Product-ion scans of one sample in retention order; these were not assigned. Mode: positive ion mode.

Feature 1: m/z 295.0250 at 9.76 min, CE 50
295.026	1.00
157.895	0.10
67.892	0.10
154.029	0.10
204.021	0.10

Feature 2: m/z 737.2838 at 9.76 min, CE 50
261.088	1.00
157.133	0.04

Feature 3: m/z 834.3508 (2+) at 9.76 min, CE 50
239.106	1.00
599.112	0.07
948.771	0.07
253.346	0.06
385.975	0.06
170.464	0.06
615.110	0.06
350.854	0.05
538.293	0.05

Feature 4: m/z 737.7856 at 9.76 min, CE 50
261.088	1.00
262.090	0.06
157.133	0.04

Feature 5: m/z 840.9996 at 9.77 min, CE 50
125.748	1.00
107.186	0.75

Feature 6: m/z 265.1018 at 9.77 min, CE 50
247.092	1.00
114.072	0.11
72.568	0.04
258.357	0.04
193.550	0.04
54.753	0.04

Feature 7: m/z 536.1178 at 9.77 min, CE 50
298.021	1.00
296.024	0.47
297.021	0.46
536.123	0.12
478.928	0.06
414.884	0.06
184.000	0.05
227.103	0.05

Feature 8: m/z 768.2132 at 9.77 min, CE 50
293.026	1.00
292.030	0.42
439.287	0.39
618.294	0.35
573.927	0.35
320.020	0.30

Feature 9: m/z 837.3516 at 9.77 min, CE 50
95.336	1.00
386.205	0.97
246.570	0.91
135.234	0.90
252.906	0.84
145.875	0.83

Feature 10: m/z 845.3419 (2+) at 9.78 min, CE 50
239.107	1.00
261.088	0.68
499.176	0.23
197.013	0.21
756.567	0.21
435.871	0.21
228.429	0.19

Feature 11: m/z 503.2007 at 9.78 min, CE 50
247.092	1.00
239.105	0.40
263.086	0.12
265.102	0.10
131.118	0.07
221.095	0.05
172.048	0.04
190.220	0.04
267.910	0.04
239.128	0.04

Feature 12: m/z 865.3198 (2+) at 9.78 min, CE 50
261.088	1.00
277.062	0.48
262.093	0.12
499.189	0.12
388.332	0.09
209.882	0.07

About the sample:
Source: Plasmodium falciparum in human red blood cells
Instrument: Thermo Orbitrap Exploris 240
Sample: time: 8 h; health: infected; strain: PfD7-GFP; material: red blood cells; treatment: vehicle (DMSO); chromatography: HILIC; Atlantis Premier BEH Z-HILIC (100 x 2.1mm, 1.7um)
Title: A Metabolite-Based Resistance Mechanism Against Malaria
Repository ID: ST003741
